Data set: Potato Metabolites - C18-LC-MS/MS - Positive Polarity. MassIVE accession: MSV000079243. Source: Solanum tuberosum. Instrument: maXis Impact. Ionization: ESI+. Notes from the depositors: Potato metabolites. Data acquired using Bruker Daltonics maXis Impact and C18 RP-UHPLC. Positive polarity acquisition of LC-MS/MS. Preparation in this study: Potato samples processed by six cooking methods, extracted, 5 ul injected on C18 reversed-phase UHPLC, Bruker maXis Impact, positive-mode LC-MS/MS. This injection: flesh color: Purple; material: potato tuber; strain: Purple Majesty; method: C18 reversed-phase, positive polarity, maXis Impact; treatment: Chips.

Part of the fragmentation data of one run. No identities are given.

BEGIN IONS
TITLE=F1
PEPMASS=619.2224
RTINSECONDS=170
125.9922 52
204.9737 69
248.9195 40
251.1419 36
261.0836 225
262.1190 68
289.9407 69
290.9285 42
291.9380 46
304.1283 50
311.9445 39
321.1049 999
322.1078 234
323.1208 96
329.9532 60
331.9530 102
333.9513 59
351.9615 94
353.9575 46
373.9675 41
393.9709 233
395.9702 55
396.9623 36
411.9811 42
413.9785 151
415.9713 194
455.9890 203
457.9814 74
475.9921 177
477.9905 304
478.9800 53
494.0037 36
540.0059 745
541.0060 67
558.0146 205
559.0195 34
END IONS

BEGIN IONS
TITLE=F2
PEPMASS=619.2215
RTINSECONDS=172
125.9910 34
167.9998 38
186.9629 26
212.9148 32
261.0846 193
262.0857 25
262.1164 45
267.9362 42
269.9344 56
287.9461 44
289.9427 43
290.9302 27
292.9232 29
321.1056 999
322.1093 170
323.1139 56
329.9532 33
331.9520 98
333.9536 27
349.9642 38
351.9591 70
352.9460 30
373.9622 42
393.9706 131
411.9805 25
413.9736 85
415.9706 83
416.9538 25
455.9865 144
457.9810 49
475.9918 147
477.9872 231
478.9911 26
540.0054 653
541.0063 58
558.0175 189
END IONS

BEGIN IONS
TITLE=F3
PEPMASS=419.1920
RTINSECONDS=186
97.0744 111
111.0488 88
112.0857 95
114.1016 306
127.0385 471
172.0801 89
174.0921 99
202.0911 127
213.1184 125
214.1198 290
215.1333 101
222.1233 91
223.1050 89
226.1185 207
228.1376 102
229.1325 93
238.1217 232
239.1223 121
253.1356 97
254.1228 88
256.1330 386
257.1340 92
268.1445 161
273.1654 97
274.1679 104
280.1409 224
281.1312 121
294.2175 101
298.1529 242
299.1580 106
315.1819 999
316.1470 116
316.1887 136
323.1405 97
359.1668 215
360.1759 102
END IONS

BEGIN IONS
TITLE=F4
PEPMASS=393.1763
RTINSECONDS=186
83.0538 139
84.0437 121
87.0437 142
95.0658 106
136.0746 657
136.1113 128
148.0758 112
149.0218 124
154.0848 418
159.0888 112
161.0681 196
162.0532 162
164.0747 185
179.0838 142
180.0639 196
195.1471 140
196.0993 139
197.0917 999
198.1209 130
213.1169 126
231.1428 106
232.0156 113
249.1036 124
253.1133 112
257.1263 106
262.1209 110
265.1182 113
269.1293 126
279.0999 122
291.1606 122
294.1117 119
332.1756 133
347.1824 117
374.1645 108
377.1395 121
377.1855 124
END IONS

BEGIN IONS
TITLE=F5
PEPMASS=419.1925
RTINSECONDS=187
114.1011 238
127.0389 476
140.1106 187
158.0747 199
163.1277 185
176.1132 163
202.0873 183
204.0744 151
205.0895 202
211.0911 195
212.0979 146
213.1131 207
214.1225 228
215.1213 214
226.1225 279
227.1296 192
228.1362 192
237.0888 154
252.1320 154
256.1342 411
257.1388 370
258.1461 151
259.1552 146
273.1666 341
274.1587 168
286.0677 192
286.1544 163
296.1065 185
298.1567 252
315.1793 999
316.1846 245
359.1652 454
375.2073 317
386.0069 159
417.2070 262
419.1868 331
END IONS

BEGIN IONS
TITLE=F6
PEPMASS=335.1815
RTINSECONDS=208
106.0605 118
119.0557 132
134.0952 264
135.0953 127
147.0908 353
149.1063 394
150.1021 164
164.0719 186
165.0980 130
180.0678 120
188.0699 123
189.0999 146
193.0988 120
201.1072 161
201.1368 149
204.0953 147
205.0930 147
206.0968 258
207.1084 216
209.1019 138
212.0984 140
217.1681 259
219.1144 123
221.1313 126
223.1104 135
230.1309 353
245.1264 123
273.1331 216
275.1053 166
275.1448 150
276.1341 999
277.1336 282
300.1321 137
319.1381 153
320.1684 124
333.2027 147
END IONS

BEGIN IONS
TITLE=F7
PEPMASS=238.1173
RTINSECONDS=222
94.0619 161
105.0691 338
106.0770 155
108.0429 148
115.0519 430
116.0635 142
120.0547 159
120.0779 150
123.0654 142
123.0896 214
127.0382 168
132.0795 453
133.0731 237
134.0823 164
136.0979 197
145.0734 228
146.0836 191
147.0909 344
148.1044 151
149.1048 190
151.1219 460
160.0726 176
161.1088 248
162.0678 225
173.1062 236
175.1222 425
178.0867 999
179.0700 298
187.1199 167
189.1044 158
193.0512 174
193.1082 147
193.1327 249
201.1358 159
203.1161 191
219.1494 159
END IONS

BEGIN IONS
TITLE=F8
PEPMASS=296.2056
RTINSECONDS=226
133.0743 50
135.0884 50
137.1064 57
138.0526 58
145.0725 47
147.0922 62
148.1001 56
149.1075 94
150.1145 141
159.0917 60
161.1061 76
162.1138 61
163.1232 934
164.1248 144
173.1064 115
175.1233 69
176.1276 77
177.0996 90
177.1398 49
189.1393 50
191.1197 68
191.1531 111
193.1333 58
201.1389 154
203.1544 50
205.1333 58
219.1497 294
220.1468 72
237.1593 999
238.1617 181
243.1576 47
245.1629 47
261.1708 219
279.1763 110
281.1875 51
296.2068 266
END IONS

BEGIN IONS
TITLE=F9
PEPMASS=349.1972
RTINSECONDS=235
112.0872 176
121.0752 151
124.0821 151
133.0748 187
145.0719 164
147.0538 204
148.0795 156
161.0704 153
161.1063 450
163.1180 225
165.1043 184
174.0991 186
175.0853 187
176.0702 194
179.0803 217
180.0787 153
200.0999 217
203.0820 169
203.1191 166
204.1100 228
211.0925 153
212.1032 187
219.1104 181
220.1042 200
221.1288 243
223.1459 171
244.1423 176
247.1048 168
259.1160 219
287.1448 416
288.1390 278
290.1502 999
291.1462 182
332.1762 164
347.1637 320
349.1955 651
END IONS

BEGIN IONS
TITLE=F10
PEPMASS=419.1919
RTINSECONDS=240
93.0742 216
127.0381 212
134.0897 216
135.0446 230
136.0417 247
136.1063 280
137.0695 358
150.0984 362
163.0364 616
163.1182 237
164.0496 205
165.0493 224
220.0985 232
222.1132 456
223.1071 390
234.1101 228
256.1317 404
260.1280 218
271.1146 209
272.1255 498
273.1292 228
282.1092 256
298.1480 239
299.1464 228
300.1235 999
301.1274 429
307.1128 207
316.1566 555
317.1499 226
342.1475 358
359.1693 626
360.1432 425
403.2039 222
417.1775 327
417.2087 243
419.1892 999
END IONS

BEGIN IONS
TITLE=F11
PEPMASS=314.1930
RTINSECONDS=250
108.0786 143
121.0651 208
124.0361 143
124.0765 136
134.0601 278
135.0430 164
135.0672 143
136.1108 139
147.0922 160
148.0756 205
149.1065 173
150.1265 147
152.1423 234
153.1466 209
163.0392 999
164.0728 203
175.0839 162
180.1002 190
187.1220 173
188.1063 225
192.0643 143
193.0950 204
194.0825 136
194.1159 245
196.0992 163
204.1221 155
206.1158 315
218.1166 157
220.0974 525
223.1086 250
224.0921 511
224.1644 198
234.1125 436
254.1345 164
262.1090 187
314.1938 330
END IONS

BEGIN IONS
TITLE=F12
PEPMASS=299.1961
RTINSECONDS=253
136.0919 162
140.0412 170
145.0786 172
147.0441 372
151.0873 188
160.0774 165
163.1277 176
167.0836 172
171.0946 222
173.1061 174
175.0880 391
178.0781 193
185.0686 198
185.1053 265
186.1088 162
187.1247 186
193.0936 344
194.0809 177
196.0996 179
198.0955 198
199.1143 224
200.1155 227
206.1226 245
211.1117 241
212.0898 172
212.1174 582
213.1236 219
214.1338 389
215.1141 176
224.1127 164
241.1956 158
242.1265 999
269.1415 172
281.1831 234
284.1346 236
299.1935 353
END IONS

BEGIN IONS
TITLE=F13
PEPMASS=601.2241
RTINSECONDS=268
100.0739 57
111.0429 96
147.0436 999
148.0463 59
165.0543 69
165.1004 64
179.0313 53
185.0941 67
189.1025 75
194.0774 74
198.0803 58
208.0274 63
208.0608 63
222.0719 64
225.0845 69
226.0660 66
234.0741 61
238.0677 59
258.1146 57
263.1259 80
273.1076 59
274.0936 139
292.1014 127
293.1016 400
293.1901 54
294.1073 56
307.1491 91
317.0639 182
339.0865 59
345.1603 56
555.2291 53
555.6898 63
583.2458 53
586.2468 70
599.2368 91
599.2986 105
END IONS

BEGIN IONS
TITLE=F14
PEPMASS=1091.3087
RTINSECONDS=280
147.0442 126
148.0476 46
177.0516 40
213.0888 34
293.1014 175
301.1507 26
303.0488 30
309.1010 44
317.0658 999
318.0682 213
319.0685 35
320.1144 31
323.1127 41
331.0899 46
391.1092 27
415.0660 42
467.2097 28
479.1161 318
480.1226 127
481.1257 41
616.1870 26
634.2181 32
641.1638 95
739.2086 28
771.2141 158
772.2137 115
773.2082 37
797.2386 36
800.2577 33
933.2622 470
933.3926 33
934.2675 186
935.2638 92
936.2722 38
959.2740 40
1088.3816 45
END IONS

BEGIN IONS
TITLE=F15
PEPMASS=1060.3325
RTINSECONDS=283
147.0435 362
148.0473 41
275.0952 61
276.1210 64
293.1013 532
294.1041 104
317.0663 212
318.0946 142
339.0891 93
357.1027 56
424.1414 57
426.1172 460
427.1222 124
442.1520 55
444.1285 999
445.1290 340
446.1326 66
479.1156 98
486.1411 40
586.2089 41
588.1701 266
589.1740 128
604.2040 156
605.2161 96
606.1837 124
607.1802 82
608.1866 46
766.2469 57
768.2362 105
771.2190 76
896.3085 44
897.2932 41
898.2854 56
933.2729 40
934.2623 51
1058.3501 240
END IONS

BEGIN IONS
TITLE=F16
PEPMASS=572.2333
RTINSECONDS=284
111.0433 170
114.1044 88
130.0531 91
147.0438 999
147.0746 152
148.0471 356
163.0544 95
164.1010 100
167.0259 98
184.1407 120
185.1097 103
189.0930 100
196.0620 88
204.1084 97
205.0839 98
213.0885 130
216.1238 145
219.1044 90
239.1039 113
244.1178 137
262.1301 302
280.1353 152
285.1207 110
293.1037 353
294.1005 133
317.0645 195
366.0782 108
386.1828 95
387.2425 94
420.1684 90
451.1178 97
467.1882 95
569.2432 95
570.2092 121
570.2454 130
570.3052 114
END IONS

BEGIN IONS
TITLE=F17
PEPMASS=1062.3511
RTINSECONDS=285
139.0453 353
147.0428 999
148.0448 303
232.1082 157
279.1050 155
287.0611 189
293.1016 901
294.1021 171
308.0843 162
317.0664 990
318.0664 223
318.0954 260
410.0492 394
426.1149 346
427.1077 173
428.0587 241
442.1449 660
443.1458 332
444.1279 514
452.0634 180
479.1143 319
588.1664 273
604.1943 341
605.1995 182
606.1782 360
606.2138 200
771.2174 385
772.2120 200
933.2639 592
934.2565 391
1045.3414 189
1058.3303 507
1058.3694 287
1059.3552 353
1060.3574 396
1062.3597 316
END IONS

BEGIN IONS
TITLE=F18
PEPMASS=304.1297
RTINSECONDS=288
120.0464 207
134.0706 217
138.0933 183
139.0260 217
145.0738 547
147.0591 201
147.0891 316
149.1093 277
156.0317 167
161.1220 183
162.0956 207
169.0719 225
172.0983 243
173.1138 301
174.1048 204
177.1429 191
187.1245 220
188.0684 167
189.1045 225
202.0975 999
203.1037 275
206.0792 241
211.1680 173
217.0957 316
220.1080 659
225.1097 261
227.0810 173
227.1241 264
241.0977 335
242.1169 188
246.1292 246
247.1425 188
257.1302 173
257.1856 303
279.1699 188
287.1722 248
END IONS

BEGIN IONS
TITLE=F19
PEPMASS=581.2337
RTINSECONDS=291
83.0465 23
91.0555 24
111.0426 52
112.0506 23
119.0505 30
128.0569 22
147.0435 999
148.0471 115
149.0464 24
161.0889 23
163.0370 31
165.0520 36
177.0540 31
185.0950 29
186.0993 22
187.0834 23
213.0896 45
214.0919 23
217.0964 32
224.1262 23
231.1022 25
233.0818 22
235.1088 39
253.1200 39
257.0766 26
271.1346 35
287.1632 26
289.1391 328
290.1380 42
293.1022 264
294.1094 59
317.0703 27
319.1490 24
320.1357 23
435.1776 26
579.2603 43
END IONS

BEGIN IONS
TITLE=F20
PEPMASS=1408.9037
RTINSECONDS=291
317.0654 999
318.0681 221
319.0714 43
479.1182 322
480.1205 83
481.1244 28
771.2117 347
772.2131 154
773.2204 58
933.2646 624
934.2688 319
935.2710 106
936.2720 34
END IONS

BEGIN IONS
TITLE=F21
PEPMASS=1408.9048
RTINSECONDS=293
317.0656 999
318.0685 226
319.0695 32
479.1184 352
480.1255 88
481.1203 24
771.2130 343
772.2159 153
773.2169 38
933.2648 599
934.2701 353
935.2704 118
936.2789 25
END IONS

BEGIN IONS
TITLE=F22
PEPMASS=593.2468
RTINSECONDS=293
114.1058 112
135.0649 139
147.0429 570
148.0487 146
162.1431 122
166.0902 135
167.0290 123
170.0792 129
177.0551 477
181.0410 125
238.1328 114
242.0996 116
247.1058 112
249.1845 112
269.1481 129
293.1016 285
294.1033 175
298.0824 148
299.1575 260
301.1501 165
308.1019 116
317.0605 260
318.0706 137
344.1391 125
354.1528 129
415.2085 277
422.2089 146
520.2299 118
532.2272 133
576.2060 112
576.2412 171
577.2734 125
590.2316 135
590.2932 165
591.2546 999
593.2505 496
END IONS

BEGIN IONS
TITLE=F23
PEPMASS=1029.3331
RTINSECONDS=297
111.0393 38
119.0482 40
147.0430 470
148.0464 66
165.0489 40
169.0596 39
177.0529 35
231.1016 97
245.0924 999
246.0949 153
255.0819 36
276.0654 35
293.1010 560
293.1537 71
294.1065 124
303.0500 34
317.0647 220
318.0650 50
331.0751 35
384.1447 44
395.1234 379
396.1281 78
413.1313 389
414.1397 132
416.0988 66
416.1277 53
437.1495 55
479.1169 65
505.1593 41
521.7136 37
557.1758 60
575.1898 92
576.1958 60
771.2106 66
933.2811 65
1029.3379 37
END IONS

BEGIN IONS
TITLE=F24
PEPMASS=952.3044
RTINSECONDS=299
111.0446 42
127.0378 39
147.0437 787
148.0472 86
167.0345 37
169.0492 56
173.0583 31
193.0494 249
209.0445 65
213.0896 90
231.1019 36
257.0799 46
275.0908 62
293.1018 999
294.1049 165
295.1050 36
301.0699 121
317.0657 66
319.0809 173
320.0811 37
331.0803 287
332.0848 179
333.0869 62
335.0753 112
343.0835 33
411.1063 57
455.1547 35
463.1267 30
493.1357 38
494.1296 33
593.1635 33
611.1744 31
786.2347 39
787.2299 43
948.2960 36
949.2815 30
END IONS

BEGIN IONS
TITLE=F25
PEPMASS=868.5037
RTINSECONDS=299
91.0552 139
129.1039 201
147.0448 735
148.0478 139
222.1326 141
228.1857 141
235.1281 207
246.1388 188
254.1462 149
280.1890 144
293.1012 500
317.0648 615
319.0890 141
331.0884 160
335.1176 167
403.2196 154
422.1259 154
456.2693 144
513.2260 160
577.2256 160
592.2555 154
611.2579 146
629.3546 152
686.4079 152
770.2285 149
771.2033 196
772.2181 141
792.9537 183
808.3237 146
865.3460 146
865.4769 201
865.9809 580
866.3790 162
866.4782 264
866.9738 243
868.5052 999
END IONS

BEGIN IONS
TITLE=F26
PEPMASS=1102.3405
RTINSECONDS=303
91.0572 278
98.0751 173
147.0433 999
163.0383 287
169.0495 144
177.0537 294
187.0718 234
275.0887 175
293.1017 698
294.1050 249
317.0649 618
323.1119 334
331.0818 260
341.0656 168
359.0773 204
397.4355 153
437.1060 155
453.1272 195
468.1323 207
479.1217 350
483.1266 191
484.1223 173
485.1540 207
486.1358 186
488.1144 314
630.1777 770
631.1853 514
648.1926 215
649.1930 159
810.2448 209
811.2485 150
923.2781 166
933.2898 234
934.2606 148
1100.3691 204
1102.3451 310
END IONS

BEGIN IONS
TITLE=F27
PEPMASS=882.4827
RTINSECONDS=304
83.0477 17
97.0302 46
107.0520 15
147.0437 57
148.0476 19
151.0376 15
154.0970 15
163.0390 21
165.0653 17
169.0525 15
173.1345 16
177.0552 18
269.1225 15
293.1046 17
314.1729 16
317.0652 59
318.0698 16
331.0765 18
413.1349 17
414.1649 17
431.1465 18
438.1586 23
441.2165 17
519.1692 16
544.2098 19
592.5120 15
626.2440 18
634.3007 19
719.2306 19
772.2117 15
866.4887 28
878.2948 19
879.3115 18
879.3809 20
880.4624 26
882.4822 999
END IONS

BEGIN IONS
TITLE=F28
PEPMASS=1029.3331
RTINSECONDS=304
119.0507 22
147.0437 398
148.0462 45
165.0529 22
173.0593 29
213.0905 24
227.0748 24
230.0648 27
245.0920 999
246.0953 191
247.1027 40
255.0772 70
257.0812 35
275.0893 23
293.1023 404
294.1059 82
295.1092 34
317.0650 87
395.1241 253
396.1253 79
413.1329 361
414.1396 73
437.1342 26
557.1747 74
558.1756 28
575.1877 72
576.1879 27
867.2917 28
933.2760 24
END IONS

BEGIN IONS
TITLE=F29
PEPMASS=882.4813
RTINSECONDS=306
112.0864 67
117.0729 82
147.0434 523
148.0420 94
152.0387 70
164.0577 95
167.0366 94
173.0559 107
180.0677 75
181.0589 71
190.0807 67
200.1452 80
207.1879 90
237.1295 74
293.0971 133
294.0998 131
317.0622 222
318.0683 163
322.0991 76
359.1532 71
431.1799 70
641.1616 138
660.7919 72
757.8347 75
766.8271 84
777.7902 76
822.2919 76
867.4678 118
867.5047 95
875.3143 68
875.9286 72
879.3533 86
879.3982 83
880.3611 71
880.4586 70
882.4794 999
END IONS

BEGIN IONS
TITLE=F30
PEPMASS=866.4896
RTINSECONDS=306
107.0519 5
111.0458 6
121.0366 5
136.0511 5
147.0451 17
167.0484 5
175.0470 6
215.1071 5
244.0989 5
263.1540 7
293.1015 18
294.1030 5
317.0632 17
331.0822 5
369.1622 5
408.1937 5
526.2471 6
541.2176 5
579.2136 7
641.1581 5
717.2795 5
771.2164 6
859.5115 5
863.9783 5
864.3843 6
864.4609 7
866.4890 999
END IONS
